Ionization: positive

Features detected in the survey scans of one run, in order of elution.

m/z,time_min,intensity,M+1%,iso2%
272.669,6.46,3.0e3,-,-
498.229,6.46,2.5e3,-,-
266.284,6.47,7.3e3,25,-
125.084,6.47,5.5e3,-,-
420.285,6.47,3.3e3,-,-
451.206,6.47,3.1e3,-,-
354.285,6.47,3.0e3,-,-
497.248,6.47,2.0e3,-,-
606.306,6.47,6.6e3,34,-
482.251,6.47,4.3e3,-,-
247.630,6.47,4.2e3,-,-
457.271,6.47,3.6e3,44,-
322.630,6.47,3.5e3,41,-
284.295,6.47,3.3e3,-,-
623.301,6.47,2.2e3,48,-
251.152,6.47,2.0e3,-,-
482.358,6.48,7.6e3,23,-
456.214,6.48,7.2e3,-,-
474.226,6.48,5.3e3,-,-
257.601,6.48,5.2e3,-,-
539.241,6.48,4.5e3,-,-
506.271,6.48,3.9e3,-,-
417.234,6.48,3.2e3,-,-
479.207,6.48,2.2e3,-,-
504.345,6.48,3.2e3,-,-
260.658,6.48,2.7e3,-,-
273.917,6.49,2.3e3,-,-
316.065,6.49,2.4e3,-,-
176.554,6.50,2.9e3,-,-
790.552,6.50,2.8e3,-,-
271.158,6.50,2.2e3,-,-
77.038,6.51,5.0e3,-,-
216.949,6.51,3.1e3,-,-
204.888,6.51,2.9e3,-,-
249.919,6.51,2.3e3,-,-
453.163,6.51,2.2e3,-,-
256.958,6.52,2.9e3,-,-
300.990,6.52,9.0e3,-,-
413.265,6.52,3.0e3,-,-
124.960,6.53,3.0e3,-,-
